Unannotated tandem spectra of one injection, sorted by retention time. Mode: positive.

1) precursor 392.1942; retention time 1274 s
Dominant (>30%)	100.0485, 159.9982
Intermediate (10-30%)	101.0527, 118.0572, 136.0578, 140.9141, 197.0904, 200.0931, 284.1284, 335.0762
Minor (<10%)	100.9415, 102.0623, 104.0342, 114.9521, 118.0817, 140.9532, 187.0484, 187.8665, 197.1337, 240.9510, 324.1092, 350.8951

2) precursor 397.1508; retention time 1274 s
Dominant (>30%)	232.8648, 259.9295, 267.0971
Intermediate (10-30%)	164.0338, 202.1644, 209.0772, 247.0498
Minor (<10%)	122.1277, 136.8770, 204.9064, 227.1759, 227.8580, 238.9747, 239.1065, 255.2592, 258.8573, 288.8281, 303.2317, 314.2809, 355.3109

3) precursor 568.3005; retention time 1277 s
Dominant (>30%)	100.0477, 177.0526
Intermediate (10-30%)	114.8879, 143.0362
Minor (<10%)	132.9854, 232.9938, 306.7856, 367.4442, 368.6522, 431.8677, 438.2089, 494.0715

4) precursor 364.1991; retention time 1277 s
Dominant (>30%)	101.0593, 102.0645, 106.0228, 151.0885, 180.8576, 191.8578, 196.1023, 232.8717, 246.8187, 246.8713, 274.8315
Intermediate (10-30%)	102.0967, 117.9197, 136.0617, 294.7204
Minor (<10%)	136.1413, 315.7694, 318.2002

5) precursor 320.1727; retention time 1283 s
Dominant (>30%)	100.0480, 202.9142
Intermediate (10-30%)	125.0665, 129.8773, 139.9224, 143.0358, 146.9328, 154.0173, 156.8903, 186.0705, 224.0039, 256.8260
Minor (<10%)	100.0945, 109.0223, 134.8443, 175.0506, 188.9377, 207.9874, 316.2426

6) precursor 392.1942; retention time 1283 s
Dominant (>30%)	100.0486
Intermediate (10-30%)	214.8614, 220.9184, 278.8568
Minor (<10%)	161.8481, 216.1901, 233.9295, 243.1866, 256.0875, 307.0576

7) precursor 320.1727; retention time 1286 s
Dominant (>30%)	100.0485, 109.0606, 114.9635, 158.0877
Intermediate (10-30%)	108.0806, 119.0868, 135.0796, 141.9588, 145.0667, 149.1120, 152.9087, 220.9266, 238.8530, 240.1978, 256.8245
Minor (<10%)	132.9500, 144.9191, 211.2193, 230.8315, 276.7632, 277.0738, 310.9308

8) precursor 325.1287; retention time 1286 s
Dominant (>30%)	103.0748, 202.9137
Intermediate (10-30%)	153.8702, 154.0041, 161.0904, 184.8983, 206.0023, 226.1073, 262.8766, 278.7433
Minor (<10%)	110.0760, 119.0830, 158.8553, 162.8442, 220.9191, 264.8876, 305.8558, 313.3682, 318.9052

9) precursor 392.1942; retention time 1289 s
Dominant (>30%)	100.0484, 240.9008
Intermediate (10-30%)	255.1208, 255.9606
Minor (<10%)	112.0760, 120.0877, 161.0988, 190.9330

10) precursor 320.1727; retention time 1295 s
Dominant (>30%)	100.0504, 202.9130
Intermediate (10-30%)	107.0799, 125.0598, 151.0197, 196.9719
Minor (<10%)	107.9205, 115.9358, 120.0061, 159.9077, 264.3336, 266.1110

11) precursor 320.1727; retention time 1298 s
Dominant (>30%)	100.0480, 129.9008, 202.9086
Intermediate (10-30%)	109.0895, 122.0776, 123.0493, 125.0716, 158.9230, 160.9219, 160.9833, 184.9852, 220.9153
Minor (<10%)	122.1081, 123.9182, 129.9328, 139.0219, 151.8456, 161.0511, 164.8765, 179.9056, 284.0806, 296.9053

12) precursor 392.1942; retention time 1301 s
Dominant (>30%)	100.0484, 119.0323, 160.9361, 256.0803
Intermediate (10-30%)	108.0419, 148.0482, 151.0513, 185.0553, 209.0525, 209.0788, 224.8434, 276.8293
Minor (<10%)	108.9647, 151.0795, 157.9799, 162.1770, 181.8145, 209.1200, 277.0253, 277.0620, 279.8294, 343.1382

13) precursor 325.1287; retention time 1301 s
Dominant (>30%)	107.0487, 122.1000, 194.8772, 220.9133
Intermediate (10-30%)	122.1277, 202.9182
Minor (<10%)	107.1202, 141.0201, 141.8849, 180.9280, 221.2783, 258.7373, 268.2664, 282.3277

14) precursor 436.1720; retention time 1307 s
Dominant (>30%)	181.0611, 283.1168, 284.1230, 365.0948
Intermediate (10-30%)	108.0539, 127.0518, 137.0917, 143.0545, 226.0815, 253.0723, 254.0758, 255.1204, 256.1076, 267.0904, 271.0856, 278.1151, 285.1219, 297.8699, 298.8718, 299.1098, 300.1121, 308.8024

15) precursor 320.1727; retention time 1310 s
Dominant (>30%)	100.0487, 101.0464, 119.0482, 188.9094
Intermediate (10-30%)	125.0563, 170.9718, 188.9849, 198.9241, 202.9214, 215.8663, 220.9062, 244.8777
Minor (<10%)	101.1106, 105.0377, 114.9848, 123.0573, 143.1763, 171.0521, 171.1030, 256.8253, 256.8587, 276.2577

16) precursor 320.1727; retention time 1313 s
Dominant (>30%)	100.0463, 101.0472, 202.9055
Intermediate (10-30%)	106.9442, 109.0701, 125.0591, 192.0650, 202.9432, 204.9088, 214.8627
Minor (<10%)	117.8648, 142.8948, 169.0821, 184.1646, 276.0527, 287.1096, 287.2733

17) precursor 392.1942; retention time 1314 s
Dominant (>30%)	100.0481, 107.0466
Intermediate (10-30%)	112.9626, 209.8776, 287.8277
Minor (<10%)	150.8245, 166.0085, 243.0972, 246.8692, 322.2790

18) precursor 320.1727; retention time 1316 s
Dominant (>30%)	100.0505, 101.0529, 139.9718, 151.0322, 202.9123
Intermediate (10-30%)	105.0723, 134.8951, 161.9613, 163.0434, 198.9314, 220.9205, 241.0399
Minor (<10%)	144.1115, 144.9356, 150.0089, 151.0777, 176.9740, 192.0966, 222.1631

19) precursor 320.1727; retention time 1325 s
Dominant (>30%)	100.0469
Intermediate (10-30%)	125.0557, 126.8808, 182.9097, 199.8855, 202.9104, 224.0759
Minor (<10%)	106.9848, 184.9224

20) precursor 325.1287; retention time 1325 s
Dominant (>30%)	107.0162, 107.0815, 139.0348, 153.0267, 202.9099
Intermediate (10-30%)	105.0755, 120.0811, 123.0847, 124.0837, 125.0319, 156.0929, 158.0793, 160.8935, 184.8946, 185.9103, 186.9281, 188.9130, 191.0575
Minor (<10%)	120.1236, 139.1754, 142.0826, 178.9027

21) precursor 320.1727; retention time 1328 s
Dominant (>30%)	100.0480, 120.9940
Intermediate (10-30%)	101.0492, 105.0692, 110.9790, 123.1636, 136.0672, 171.0699, 182.9237, 188.9297, 202.9057, 215.8634, 240.1009, 293.0805
Minor (<10%)	123.1224, 125.0561, 126.9475, 145.9881, 158.8887, 171.9541, 174.9272, 203.0849

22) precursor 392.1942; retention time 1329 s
Dominant (>30%)	100.0499, 144.9762
Intermediate (10-30%)	272.8979, 325.8603
Minor (<10%)	100.9789, 119.0810, 120.0835, 191.1225, 286.9244, 287.2514

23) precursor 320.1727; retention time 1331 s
Dominant (>30%)	100.0486, 217.0554
Intermediate (10-30%)	109.0566, 181.0957
Minor (<10%)	101.1132, 109.0924, 121.0908, 125.0639, 140.9549, 156.0861, 214.8665

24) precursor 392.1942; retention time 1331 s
Dominant (>30%)	100.0489, 159.0433, 160.9033, 215.8694, 261.8746
Intermediate (10-30%)	128.9436, 130.0088, 159.0974, 171.0789, 177.9087, 231.0503, 232.8797, 259.0495, 306.9383
Minor (<10%)	129.1001, 136.0533, 248.9784, 252.0136, 273.1671, 336.1831, 367.7386, 379.1250

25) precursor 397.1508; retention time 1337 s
Dominant (>30%)	137.0457, 143.0812, 215.1857
Intermediate (10-30%)	164.8795, 169.1038, 177.0241, 209.9368, 214.0968, 230.1754, 273.8072, 361.0187
Minor (<10%)	107.1132, 160.0589, 160.8130, 167.1167, 177.0541, 187.9734, 226.8639, 244.9975, 290.8745, 310.9515, 319.9655

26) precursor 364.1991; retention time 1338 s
Dominant (>30%)	156.8763, 159.1176, 170.1151, 182.9671, 232.8666, 276.1031
Intermediate (10-30%)	145.0266, 150.0557, 214.8588
Minor (<10%)	109.8630, 136.1346, 148.1369, 184.8196, 184.9016, 210.1059, 232.9484, 323.0589, 341.0508

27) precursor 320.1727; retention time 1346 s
Dominant (>30%)	100.0486, 135.0275, 140.9570, 157.0969, 162.1010, 202.9178, 214.8564
Intermediate (10-30%)	104.9792, 157.9533, 170.9734, 171.0538, 176.8679, 192.0894, 198.9241, 250.2992
Minor (<10%)	112.1305, 125.0616, 197.1357, 198.9489, 203.1669, 273.9737, 317.3907

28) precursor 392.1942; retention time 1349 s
Dominant (>30%)	100.0471
Intermediate (10-30%)	127.0737, 145.1050, 214.8584, 216.9054, 224.9486, 232.8682, 308.8951
Minor (<10%)	100.1370, 108.0473, 145.0151, 161.0969, 161.1370, 232.9355

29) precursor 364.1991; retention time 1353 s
Dominant (>30%)	134.9801, 157.0332, 159.1142, 169.0053
Intermediate (10-30%)	113.8638, 135.0238, 168.9713, 169.0463, 213.8730, 214.0896, 266.0700
Minor (<10%)	135.0559, 179.2053, 190.0314, 213.9236, 214.9463, 217.1845, 250.0457, 257.2936, 287.2154, 294.7538, 359.3254

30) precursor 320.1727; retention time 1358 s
Dominant (>30%)	100.0496, 123.1018, 125.0551, 142.9488, 148.0767
Intermediate (10-30%)	100.0834, 111.0833, 128.9058, 132.1369, 171.9312, 188.9397, 201.8741, 269.8031
Minor (<10%)	100.1398, 131.9989, 143.0485, 202.9163, 234.1046, 247.8867, 263.8265, 265.2135, 296.3383

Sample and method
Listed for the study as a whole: mouse, rat, dog, Homo sapiens
MS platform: 6530 QTOF
Material: liver microsomes
Time: 4 hours
Title: sildenafil 5 species in vitro 4 hours data.
Keywords: sildeanfil, meatoblism, 5 speicis
